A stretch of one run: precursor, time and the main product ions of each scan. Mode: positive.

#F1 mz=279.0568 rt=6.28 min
102.042:11 106.070:12 106.999:20 108.013:9 115.054:37 116.060:7 117.073:5 119.081:7 126.046:11 127.049:29 128.064:60 129.061:23 133.024:30 139.055:15 141.069:25 144.005:9 145.016:13 147.034:9 151.055:8 152.060:100 153.069:63 154.075:26 156.019:7 157.015:22 165.074:9 168.013:8 170.024:28 171.039:29 182.029:6 183.032:26 184.041:9 187.046:8 189.069:6 201.038:6 211.040:6 252.051:9

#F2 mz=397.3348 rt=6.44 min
103.053:26 104.056:13 105.069:100 106.074:17 107.086:28 108.041:11 109.060:13 115.054:30 116.060:20 117.065:40 118.079:13 119.088:49 121.101:15 127.056:21 128.059:51 129.068:36 130.077:17 131.087:29 133.064:13 134.077:15 139.052:11 141.074:37 142.075:24 143.089:33 145.058:26 146.083:18 147.081:23 153.076:12 154.078:11 155.093:43 156.091:20 158.109:11 159.075:21 161.097:37 163.114:10 168.095:15

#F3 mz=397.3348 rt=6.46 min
103.059:17 105.071:100 107.050:20 109.064:44 115.048:24 117.069:50 119.086:36 120.092:31 121.029:48 127.061:22 128.071:34 129.066:43 130.077:18 131.087:29 133.064:38 139.052:20 141.067:29 142.077:32 143.089:41 145.103:34 146.088:32 147.083:33 148.088:20 149.020:17 158.086:15 159.075:28 160.096:17 161.092:17 174.101:16 175.117:16 195.100:16 196.082:15 210.093:17 211.073:17 224.067:24 266.095:26

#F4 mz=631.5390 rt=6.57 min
103.076:19 107.090:11 109.098:100 110.060:9 111.080:11 115.043:9 119.088:21 121.099:8 122.103:9 123.114:12 135.126:23 136.038:20 137.093:11 142.075:13 143.120:36 145.117:11 149.100:9 150.101:10 153.130:9 155.080:9 165.043:15 168.093:18 175.990:9 185.889:10 189.021:16 192.063:11 198.969:10 203.077:12 259.103:13 313.260:17 314.282:9 319.227:16 326.326:10 359.255:10 412.332:9 436.290:11

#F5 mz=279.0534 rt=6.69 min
102.042:14 106.063:13 107.001:31 115.054:47 116.060:8 118.058:8 127.054:36 128.059:100 129.066:45 130.068:8 131.007:7 133.015:35 134.024:8 139.045:13 141.067:25 144.010:7 145.029:6 146.026:5 147.036:5 150.044:10 151.050:20 152.060:95 153.074:53 154.073:25 157.018:24 159.042:6 165.069:7 170.024:38 171.039:36 173.057:12 177.961:7 180.808:7 181.017:23 182.024:12 183.035:31 184.044:7

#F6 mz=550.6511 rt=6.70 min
105.073:35 106.076:9 107.082:22 109.100:16 119.081:25 126.971:16 128.064:12 129.064:29 130.068:10 133.098:14 137.145:10 141.069:9 142.075:18 143.086:18 145.103:13 147.108:10 159.112:9 170.112:9 171.112:12 193.102:10 195.112:9 196.125:10 215.120:16 246.138:11 289.195:9 296.326:29 297.335:13 298.341:100 299.356:28 300.352:10 307.794:9 311.297:14 372.020:11 380.426:15 400.154:9 550.654:17

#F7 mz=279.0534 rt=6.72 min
102.046:10 103.053:8 107.005:22 115.054:51 118.070:12 119.077:6 122.996:10 123.139:7 126.041:9 127.054:21 128.062:94 129.064:25 130.068:9 133.022:57 139.052:23 141.062:8 143.076:9 145.016:16 147.031:14 151.058:25 152.060:100 153.069:59 154.073:18 155.093:11 157.023:21 158.024:16 165.066:9 169.017:13 170.035:51 171.034:43 172.034:8 180.006:11 183.030:30 184.039:20 191.077:10 201.049:8

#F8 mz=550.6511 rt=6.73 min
103.057:9 105.065:25 107.086:8 109.105:19 115.057:11 117.073:9 119.081:18 120.084:21 121.099:13 129.073:9 131.078:12 133.100:15 135.088:13 141.074:17 142.080:34 145.105:31 155.101:14 156.091:17 157.097:16 158.104:18 159.122:9 169.105:20 179.090:12 181.105:12 183.113:10 193.099:13 195.017:12 203.088:9 206.112:18 217.093:15 231.111:9 296.319:19 298.345:100 299.349:36 321.909:9 373.083:9

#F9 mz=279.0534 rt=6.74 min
101.034:6 104.985:7 106.061:11 107.003:39 113.035:6 115.052:48 116.060:11 117.060:6 118.065:6 122.991:7 125.019:11 126.046:13 127.061:15 128.059:69 129.071:23 133.017:45 139.047:15 141.072:26 144.020:10 145.016:16 146.036:6 147.044:7 151.055:7 152.063:100 153.066:42 154.075:18 156.004:6 157.028:19 165.072:10 169.912:6 170.024:52 171.029:23 172.042:10 181.138:6 183.041:19 276.100:6

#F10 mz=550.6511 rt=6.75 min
105.073:31 115.052:19 117.069:16 120.088:6 121.099:24 122.099:10 123.118:14 128.059:18 129.068:23 131.085:22 135.116:7 142.077:19 143.081:19 145.107:7 154.083:8 156.096:7 157.102:8 159.106:6 169.097:14 171.112:7 180.091:6 181.111:9 182.115:8 193.088:8 194.975:8 195.115:7 206.097:8 207.106:9 219.112:8 221.137:6 225.168:8 247.157:8 283.142:7 296.333:14 298.345:100 299.349:15

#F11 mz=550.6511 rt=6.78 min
103.051:8 105.071:36 107.088:13 108.090:8 109.105:13 117.069:20 118.070:11 119.086:31 128.062:12 129.068:13 131.082:9 133.102:8 135.078:13 141.077:8 142.080:26 143.086:18 144.099:12 145.095:13 155.090:10 156.091:13 157.102:16 165.066:10 166.069:15 168.095:7 171.117:9 179.087:7 183.116:11 192.094:9 203.091:9 206.103:14 211.141:8 275.176:9 296.326:13 298.348:100 299.335:16 300.341:11

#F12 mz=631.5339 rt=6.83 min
105.069:6 110.111:5 111.041:6 116.921:100 118.003:19 118.958:33 120.066:12 121.101:17 128.066:6 129.068:10 133.100:3 134.055:6 136.038:6 140.075:4 144.096:4 145.112:5 147.126:4 149.088:4 155.085:6 158.102:5 159.125:4 165.093:8 167.089:6 175.117:4 211.156:7 212.980:6 227.171:4 241.095:4 242.948:4 265.165:5 269.124:4 399.140:4 437.295:6 531.371:5 558.310:4 598.392:4

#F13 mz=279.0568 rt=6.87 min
102.046:19 106.066:7 107.003:32 109.028:7 113.040:7 115.054:23 116.060:8 118.065:8 120.079:8 122.998:7 126.046:9 127.056:32 128.059:65 129.071:38 133.015:36 138.048:7 139.050:10 140.058:6 141.077:17 145.014:8 147.041:7 150.051:6 151.055:12 152.063:100 153.074:55 154.073:17 155.083:6 157.023:15 165.069:8 170.029:37 171.039:34 173.049:12 178.078:8 181.012:10 183.032:21 184.047:12

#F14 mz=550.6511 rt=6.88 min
103.051:11 105.067:27 107.084:14 109.102:18 115.050:11 117.078:12 119.081:25 121.106:16 128.059:13 129.066:24 130.075:8 131.089:12 141.074:11 142.077:7 143.091:18 145.103:29 146.115:7 147.118:17 155.083:27 156.088:11 157.102:22 158.107:9 159.112:11 165.069:8 167.091:9 169.099:7 171.109:13 191.080:12 211.112:11 217.099:8 253.098:7 268.303:15 296.326:17 298.345:100 299.349:29 394.449:9

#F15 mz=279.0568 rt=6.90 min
102.040:10 103.049:5 107.005:33 113.033:6 115.050:33 116.064:6 118.070:10 121.047:10 123.000:8 127.047:22 128.062:91 129.064:31 133.024:35 139.059:9 141.074:13 145.016:24 146.036:16 148.035:7 150.059:5 151.058:11 152.060:100 153.069:48 154.075:18 155.083:8 157.010:26 167.081:12 169.012:7 170.029:28 171.037:30 173.060:18 183.030:28 189.066:7 190.077:7 191.086:5 201.052:6 215.084:6

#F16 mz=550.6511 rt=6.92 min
103.051:7 105.067:29 107.088:8 114.124:7 117.073:22 119.086:33 121.113:6 123.084:8 128.066:7 129.064:12 131.082:11 133.100:18 141.072:17 142.077:11 143.086:19 144.096:7 145.095:17 147.118:11 155.085:17 156.106:8 157.100:12 159.109:10 167.086:9 168.095:6 169.105:11 179.082:8 181.105:6 183.113:11 198.225:6 199.157:7 209.142:7 211.147:8 296.330:22 298.341:100 299.345:36 300.348:6

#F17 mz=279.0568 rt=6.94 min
102.054:6 103.049:8 107.005:23 109.023:14 115.057:26 116.062:11 118.056:11 119.083:18 123.002:9 126.025:9 127.052:42 128.064:66 129.068:17 133.015:35 134.036:7 139.050:9 141.069:41 145.019:13 147.034:7 151.048:17 152.060:100 153.071:41 154.088:19 155.078:10 157.020:43 158.032:12 165.069:9 167.068:7 169.030:23 170.021:36 171.039:20 181.012:7 183.030:22 190.083:9 201.052:10 204.087:8

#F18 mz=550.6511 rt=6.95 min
103.055:11 105.067:42 107.079:9 107.973:9 116.060:12 117.067:25 119.083:35 128.062:32 129.066:11 130.077:12 131.085:21 133.095:14 135.123:8 141.079:11 142.077:14 143.081:11 145.107:16 155.093:12 157.095:25 159.117:11 167.094:8 169.102:18 182.101:12 190.165:12 195.106:12 197.135:13 206.103:9 207.120:8 211.133:15 217.102:11 223.155:13 231.133:12 271.146:10 296.319:15 298.348:100 299.345:35

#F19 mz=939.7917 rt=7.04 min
103.061:18 105.069:100 106.070:16 107.084:26 107.962:16 109.107:18 111.084:13 117.069:65 118.079:17 119.088:67 120.095:11 121.104:17 128.066:20 129.068:24 131.087:56 133.100:27 141.069:10 143.086:23 144.101:11 145.098:24 147.116:21 157.102:19 158.970:19 159.112:28 161.131:14 175.161:10 205.082:14 226.955:10 243.938:12 271.149:14 295.176:12 317.165:19 365.217:12 371.180:13 639.428:13 641.468:16

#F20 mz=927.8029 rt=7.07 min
105.071:94 109.105:33 115.050:16 117.069:66 119.086:100 120.092:24 123.077:16 128.057:18 129.068:50 131.085:54 133.095:25 141.062:22 143.086:28 145.103:19 155.085:24 157.110:18 159.117:30 161.134:22 167.081:19 169.102:14 171.114:14 187.107:14 239.237:20 245.115:18 257.239:19 271.132:38 285.149:16 287.167:33 311.160:49 312.167:21 350.214:14 457.347:16 625.397:43 673.490:14 856.458:26 881.640:18

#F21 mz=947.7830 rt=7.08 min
105.065:100 107.090:17 109.096:22 115.052:19 117.067:68 118.074:19 119.088:96 128.059:24 129.073:43 131.085:39 133.098:20 137.062:26 143.086:40 145.105:28 149.140:31 155.085:26 157.107:25 158.957:17 159.112:17 171.120:27 173.138:26 181.056:22 193.122:17 214.146:19 215.177:17 317.158:29 330.177:19 339.190:19 347.215:17 371.168:19 399.217:20 438.339:19 505.282:17 577.373:17 585.355:18 619.409:23

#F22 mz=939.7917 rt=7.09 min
105.067:84 107.082:45 108.053:17 109.068:38 115.059:20 117.069:75 118.076:16 119.090:100 120.084:24 121.104:22 128.066:16 129.066:89 130.075:17 131.082:74 132.091:17 133.098:41 135.119:28 137.064:23 142.077:19 143.079:18 145.100:53 155.096:27 157.097:20 158.970:25 163.119:23 169.099:18 181.103:21 201.174:19 243.938:22 267.211:23 317.183:23 349.196:37 371.188:17 633.482:19 665.438:21 684.419:22

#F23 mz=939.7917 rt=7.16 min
103.059:19 105.069:99 107.084:26 108.090:17 115.052:32 117.069:100 118.074:20 119.083:87 120.086:31 121.095:28 128.059:26 129.064:53 130.077:17 131.085:86 133.100:53 142.077:16 143.086:24 145.093:30 147.118:16 158.957:25 159.112:29 161.128:19 167.073:16 169.097:40 175.952:27 177.127:16 183.107:16 187.147:18 201.160:25 205.079:16 226.946:32 297.186:19 347.211:22 430.213:18 637.407:20 643.465:19

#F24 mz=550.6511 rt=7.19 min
103.059:8 105.065:26 107.077:9 117.067:17 119.079:21 120.092:14 121.086:10 128.059:10 129.071:22 134.112:8 137.018:8 142.082:7 143.089:15 145.103:16 151.108:7 155.093:13 157.105:12 158.104:9 165.069:9 168.090:10 169.099:18 170.107:9 171.114:7 179.074:7 181.100:7 191.157:7 198.104:12 199.145:11 215.171:8 283.111:8 296.207:7 296.337:11 297.345:10 298.345:100 299.338:24 300.355:20

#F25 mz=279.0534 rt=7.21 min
102.046:14 107.003:23 108.017:11 115.054:43 116.062:7 117.065:8 119.066:8 120.077:7 125.012:8 127.049:26 128.059:93 129.064:33 133.015:43 134.022:11 139.047:13 140.050:9 141.069:16 144.013:12 145.066:8 150.056:12 151.058:23 152.066:100 153.071:56 154.075:27 155.083:11 157.015:29 168.010:8 170.029:50 171.037:40 181.015:7 183.030:35 190.063:7 191.089:7 199.035:12 201.049:11 223.969:8

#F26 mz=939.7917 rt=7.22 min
105.073:93 107.086:32 109.100:27 113.083:12 115.059:28 117.071:98 119.088:100 121.095:22 123.077:11 127.052:13 128.071:18 129.071:46 130.072:12 131.080:60 132.089:16 133.102:19 137.102:12 141.064:16 143.086:20 145.100:49 147.126:19 155.080:11 156.088:15 157.100:28 158.970:19 159.112:37 161.134:16 169.102:17 171.112:24 177.124:21 226.952:13 329.181:17 516.311:15 598.492:13 637.412:13 682.440:11

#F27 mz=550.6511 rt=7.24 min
105.063:19 107.082:10 117.069:16 119.083:14 127.059:11 128.057:9 129.068:25 131.080:8 133.100:10 136.076:6 141.072:7 143.086:15 147.118:7 149.048:9 155.090:8 156.091:11 157.100:11 158.965:6 159.117:6 160.122:7 167.091:11 185.134:6 195.118:10 237.178:6 250.177:7 258.237:7 263.176:7 268.299:7 284.189:7 296.330:23 297.119:7 297.324:12 298.337:100 299.349:32 300.348:7 404.990:6

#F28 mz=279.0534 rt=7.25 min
102.044:9 104.983:8 106.059:7 107.001:20 108.013:10 109.023:8 115.057:38 116.055:17 121.018:20 122.991:8 126.046:9 127.054:39 128.064:100 129.073:24 133.020:47 139.055:24 141.072:15 143.005:8 144.018:6 145.019:14 147.036:15 151.053:24 152.063:84 153.071:59 154.083:12 157.018:31 165.072:12 166.067:8 170.029:47 171.037:28 173.052:8 176.064:8 181.017:8 183.041:29 184.044:7 201.047:7

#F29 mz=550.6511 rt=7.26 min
104.063:10 105.073:22 109.100:6 115.057:13 117.076:17 119.086:20 120.095:8 121.099:9 128.152:9 129.145:18 133.105:11 143.084:11 144.094:17 145.100:15 146.080:10 147.101:12 153.074:8 155.078:15 156.091:13 157.097:14 159.114:7 166.085:6 168.087:7 180.094:7 184.125:8 190.083:8 197.126:8 199.113:6 240.099:7 268.199:6 296.337:15 298.341:100 299.356:29 300.341:6 383.132:19 395.441:8

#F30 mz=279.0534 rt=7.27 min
102.056:13 105.033:9 106.066:11 107.007:20 108.009:9 108.908:7 115.054:37 116.053:8 123.000:6 126.046:7 127.052:23 128.059:100 129.068:19 130.998:6 132.082:11 133.020:46 134.020:12 139.055:13 140.062:8 141.067:23 144.015:10 145.016:8 147.031:13 151.065:13 152.055:80 153.066:55 154.078:24 157.015:36 163.072:6 170.027:44 171.037:46 172.039:6 173.057:9 181.023:7 183.038:61 201.047:19

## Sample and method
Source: Gambierdiscus balechii
Strain: GtoxSAM092414
Material: dinoflagellate cell extract
Method: DDA UPLC-HRMS/MS
Dataset: Global mass spectrometric analysis reveals chemical diversity of secondary metabolites and 44-methylgambierone production in Philippine Gambierdiscus strains
